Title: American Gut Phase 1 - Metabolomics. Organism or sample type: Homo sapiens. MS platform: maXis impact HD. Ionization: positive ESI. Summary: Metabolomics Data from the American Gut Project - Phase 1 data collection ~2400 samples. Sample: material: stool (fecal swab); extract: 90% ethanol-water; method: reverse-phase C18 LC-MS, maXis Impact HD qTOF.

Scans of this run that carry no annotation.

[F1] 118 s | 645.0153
strong (>30%): 247.0556 265.9476 305.0431 315.0416 422.9214 463.9417 464.7824 484.8156 493.8062 542.1616 584.9355 586.2520 589.8547 602.0271 603.5028 605.4902 610.8951 622.0291 641.7526

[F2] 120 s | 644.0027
strong (>30%): 644.0090
medium (5-30%): 171.1149 333.9462 352.9482 388.9330 432.9370 488.8760 495.7402 513.8828 519.3657 532.8561 541.0152 599.0451 629.1136 641.0016 641.5068
weak (<5%): 157.0995 304.8833 328.1071 329.0874 398.7194 443.1699 454.2458 543.0083 555.1229 579.7068 582.0085 587.9201 602.0383 617.9243 641.9633

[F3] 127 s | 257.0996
strong (>30%): 257.0990
medium (5-30%): 81.0155 89.0601 195.0198 223.1393 228.2272 239.1484 240.1512 241.0560 252.9755
weak (<5%): 247.0295

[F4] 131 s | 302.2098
strong (>30%): 89.0593 133.0854 283.1755
medium (5-30%): 177.1114 284.1785 285.1807
weak (<5%): 90.0627 134.0903 178.1161 195.1249 239.1504

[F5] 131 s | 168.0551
strong (>30%): 168.0552
medium (5-30%): 84.9616 126.0436 139.0535 143.9939 148.0564 151.0248 155.0489
weak (<5%): 114.9697 125.9584 126.9690 144.9863 147.0385

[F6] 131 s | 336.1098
strong (>30%): 116.9746 133.0184 138.1402 149.0144 163.0301 167.9839 169.0330 177.0463 215.0306 221.0732 277.1000 318.0190 324.0166 331.2200 334.1140 336.1073
medium (5-30%): 147.9851 166.0072 181.0397 203.0595 207.0481 233.0708 238.9204 239.0358 265.1050

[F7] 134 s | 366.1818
strong (>30%): 347.1692 348.1684 366.1867
medium (5-30%): 120.9793 139.0062 171.8556 172.9414 191.0616 239.0212 251.0832 263.0558 265.0546 275.1500 277.0928 321.1166 324.2064 330.0989 337.2034 338.2093 341.0386 341.2468

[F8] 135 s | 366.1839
strong (>30%): 347.1685
medium (5-30%): 148.9892 169.0627 173.0950 206.9308 219.0854 233.0720 277.0959 281.0826 321.1209 325.8778 332.0182 337.2011 341.2184 341.3423 343.8104 347.1388 348.1646 349.1462 362.2967
weak (<5%): 103.0349 145.0136 303.8801 315.8904 337.0054 355.2080 359.2431

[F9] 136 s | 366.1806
strong (>30%): 347.1701
medium (5-30%): 198.8772 203.0065 234.1969 262.9344 315.1683 325.0864 331.0601 343.0022 348.1488 349.0081 349.1775 363.2319 366.1768
weak (<5%): 164.9829 227.0461 261.0990 339.2197 349.1467

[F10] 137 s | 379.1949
strong (>30%): 379.1946
medium (5-30%): 213.0760 226.8723 227.2066 241.0743 249.1097 274.1555 303.1559 331.2071 332.2273 337.0116 350.9944 356.8621 358.2093 361.1495 362.0650 374.9218 375.2135 377.1500
weak (<5%): 356.1845

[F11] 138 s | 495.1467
strong (>30%): 495.1497
medium (5-30%): 99.0238 156.0373 159.1149 185.1186 233.1378 246.9254 271.0779 337.2047 375.2001 377.1661 385.1992 396.1617 432.0377 442.7203 448.9354 449.4482 475.0468 493.1844
weak (<5%): 211.0463 216.9083 266.8442 273.0653 297.0738 322.8719 349.2263 421.8337 429.0728 449.1644 459.8238 493.1237

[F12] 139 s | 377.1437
strong (>30%): 377.1403
medium (5-30%): 84.0795 135.1098 174.0852 193.0448 198.0813 213.0426 219.0796 231.1765 233.9065 247.9326 257.0685 275.1107 291.0297 298.9777 313.2079 319.1322 320.1474 331.1193 331.2148 338.3625 351.3433 354.2299 359.0634 370.8945 373.0262
weak (<5%): 187.0560

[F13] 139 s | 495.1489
strong (>30%): 495.1451
medium (5-30%): 148.0568 176.9901 192.9889 264.9658 265.1010 270.9826 279.9847 299.0073 306.2954 317.0963 343.0565 375.2038 381.9455 385.1773 394.1885 395.0848 404.0400 439.8441 448.8588 451.6706
weak (<5%): 142.9344 338.9080 365.2114 378.9677 407.1020 408.7705 416.1942 463.0890 491.9233 493.1727

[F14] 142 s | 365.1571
strong (>30%): 363.1624 365.1583
medium (5-30%): 305.1571

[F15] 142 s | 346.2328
strong (>30%): 89.0588 133.0858 327.2013 328.2043
medium (5-30%): 177.1127 329.2061 344.2285
weak (<5%): 107.0703 134.0921 178.1139 183.0794 221.1378 239.1496 283.1769

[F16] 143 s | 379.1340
strong (>30%): 377.1408 379.1356
medium (5-30%): 207.0551 221.0712 227.2132 247.0374 277.0685 277.0933 319.1364 321.1230
weak (<5%): 79.0534 89.0573 149.0151 155.0173 163.0313 189.0503 193.0111 200.9193 239.0796 249.0221 266.1035 275.1340 278.1044 292.8621 295.0193 301.1262 309.0380 335.1082 337.2017 345.9901 353.9908 354.1736 355.1937 377.0375 377.0889 377.3154

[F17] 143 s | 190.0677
strong (>30%): 190.0671
medium (5-30%): 138.0317 139.0516 161.0647
weak (<5%): 84.9568 125.9874 126.0411 135.0526 143.9961 163.0208 166.9353 166.9837 168.0555 168.9434 176.9790 183.9568

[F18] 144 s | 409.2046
strong (>30%): 391.1974 409.2061
medium (5-30%): 339.2242 365.1487 407.1897
weak (<5%): 95.0574 117.0913 119.0008 145.0203 150.0624 173.0684 194.9881 201.1176 207.0516 233.0716 270.1610 271.1348 277.0995 289.0764 291.0123 304.9470 308.9299 327.8536 332.9070 366.9554 368.2201 371.2111 383.8292 391.1262 392.1952 392.9518 403.9997 404.1072 406.4247 407.0381 407.1508

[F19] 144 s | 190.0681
strong (>30%): 190.0677
medium (5-30%): 146.0422 148.0549 152.0571 154.0560 161.0619 167.9777
weak (<5%): 130.1248

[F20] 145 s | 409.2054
strong (>30%): 391.1956 409.2061
medium (5-30%): 253.0650 366.1455 407.1940
weak (<5%): 135.0867 153.0334 189.0488 211.0393 263.0216 267.1205 273.0749 305.1230 322.1191 322.9001 327.1237 330.8586 333.2574 349.0770 363.2381 407.0618

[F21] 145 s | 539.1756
strong (>30%): 539.1708
medium (5-30%): 161.0191 210.8513 218.0979 239.1894 313.0247 419.2306 420.2300 424.1487 437.2357 438.2304 441.2222 447.1363 473.0357 537.1567
weak (<5%): 82.1141 142.9362 221.0312 239.0849 286.8401 334.9855 388.9637 391.1970 439.2356 440.2402 479.0249 521.0319

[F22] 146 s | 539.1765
strong (>30%): 539.1752
medium (5-30%): 111.0712 125.0026 167.0576 233.0838 239.7329 240.1033 301.9230 387.1938 419.2301 437.2599 479.0548 490.8586 497.0992 537.1567
weak (<5%): 217.0479 218.1375 242.7630 302.9507 325.1027 327.1468 339.0381 391.2016 408.4586 420.2234 421.1069 442.8116 445.9895 461.2042 478.0045 484.9531 537.2172

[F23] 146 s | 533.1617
strong (>30%): 437.2393 533.1633
medium (5-30%): 157.0906 167.1099 186.9211 189.0426 208.0566 213.0739 218.8942 233.0670 251.0855 277.1048 289.7535 311.0643 317.0316 321.1225 334.9428 349.1233 351.0845 365.1441 371.2277 392.0489 404.8772 406.1328 409.1726 420.2054 434.9445 438.2347 453.2178 454.2100 457.3411 476.8423 510.8602 517.1833 526.6252 531.2106

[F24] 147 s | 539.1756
strong (>30%): 539.1813
medium (5-30%): 169.1293 197.0593 249.0834 292.0768 419.2228 439.2477
weak (<5%): 211.0308 216.0670 245.0703 255.0742 262.9879 319.1202 319.2003 321.0568 324.9883 334.0388 343.0183 366.9507 369.7907 377.2358 430.3367 431.8466 443.2073 448.0546 453.0208 460.2155 483.0952 493.0582 497.1461 519.9243 522.1417 537.1448

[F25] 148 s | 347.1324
strong (>30%): 347.1288
medium (5-30%): 316.8920
weak (<5%): 192.9794 228.8896 252.9841 255.7835 282.9175 306.8876 320.9460 324.0058 331.1228 334.3719 345.1624

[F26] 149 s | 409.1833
strong (>30%): 407.1893 409.1839
weak (<5%): 363.1632

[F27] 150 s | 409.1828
strong (>30%): 407.1891 409.1844
medium (5-30%): 349.1826

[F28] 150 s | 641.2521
strong (>30%): 371.2281
medium (5-30%): 89.0591 133.0855 156.0110 177.1116 271.0315 372.2330
weak (<5%): 272.0328 283.1753 327.1974 373.2321

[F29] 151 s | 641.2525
strong (>30%): 371.2279
medium (5-30%): 89.0595 133.0871 156.0105 177.1126 271.0314 372.2308
weak (<5%): 272.0367 327.2031 373.2298

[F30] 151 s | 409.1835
strong (>30%): 407.1882
medium (5-30%): 349.1841 409.1857

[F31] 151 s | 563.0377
strong (>30%): 293.0133
medium (5-30%): 271.0332 294.0180 295.0101 345.0080 481.2598 482.2604
weak (<5%): 92.0525 129.0720 156.0108 270.9946 272.0343 289.9567 291.1886 311.0234 312.0211 313.0208 326.9954 363.0111 408.7357 436.0946 443.0990 463.0236 483.2648

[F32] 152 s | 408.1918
strong (>30%): 349.1837 408.1928
medium (5-30%): 350.1886

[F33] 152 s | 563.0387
strong (>30%): 293.0143
medium (5-30%): 294.0111 295.0144 311.0292 481.2613
weak (<5%): 156.0129 175.0689 176.1201 199.9559 211.0635 237.0515 249.1186 271.0367 297.2191 354.8484 432.1420 443.1425 447.4848 510.7733

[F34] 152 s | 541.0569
strong (>30%): 156.0114 271.0319
medium (5-30%): 272.0333 273.0309
weak (<5%): 92.0462 116.0275 133.0866 157.0161 158.0079 459.2804 460.2878 539.2756

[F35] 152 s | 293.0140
strong (>30%): 293.0172
medium (5-30%): 121.1005 171.1394 199.1130 213.0645 237.1067 251.0890 272.9165 279.7965

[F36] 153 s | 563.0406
strong (>30%): 293.0143 481.2616
medium (5-30%): 79.0210 124.9898 149.0972 156.0125 169.1034 177.1147 235.0969 241.0883 254.9117 257.9758 273.1440 294.0082 339.2233 342.9370 344.9953 366.8860 381.1425 410.0136 419.0335 435.7904 442.9253 465.0895 478.2005 479.9807 481.3163 481.5503 482.2589 482.7356 483.2352 504.2541 534.0606 537.0214 561.3096 561.3524

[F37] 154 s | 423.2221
strong (>30%): 421.1690 423.2185
medium (5-30%): 166.1702 301.1812 362.8560 363.0067 368.3460 391.1961 392.1958 393.2246
weak (<5%): 172.9462 174.9982 247.1112 253.0383 260.1688 271.9785 274.9636 285.9571 299.1719 312.8643 321.1277 332.9201 339.9844 343.1515 355.0469 363.1545 364.1629 365.1790 365.9968 367.8592 383.8156 384.8753 421.1086 421.7219

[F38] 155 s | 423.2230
strong (>30%): 423.2213
medium (5-30%): 133.0851 229.0160 240.9824 283.9575 319.1312 324.8905 359.2618 363.0782 396.8560 409.1042 421.1661
weak (<5%): 243.1252 257.1415 394.0262 405.1718

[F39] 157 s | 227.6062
strong (>30%): 161.0652 163.0282 183.0770 205.0929 207.0546
medium (5-30%): 89.0589 119.0002 124.8543 126.0444 132.0459 145.0166 148.0501 162.0762 174.0744 181.0382 189.0412 196.0849 210.9908 225.0666
weak (<5%): 83.0875 100.0267 124.9908 149.0122 152.0594 160.0566 179.0201 182.0405 185.0306 204.0892 205.0497 206.0983 211.0440 215.0583 222.0806

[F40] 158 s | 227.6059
strong (>30%): 161.0652 183.0799 205.0922 207.0537
medium (5-30%): 104.0278 117.0374 118.9385 123.0966 139.0521 148.0611 152.0570 163.0274 174.0715 181.0398 182.0486 183.0455 187.0303 189.0419 206.0942 207.0868 223.0567
weak (<5%): 85.0985 100.9909 129.9502 138.0861 145.0129 175.0239 181.9457 208.0583 226.0666
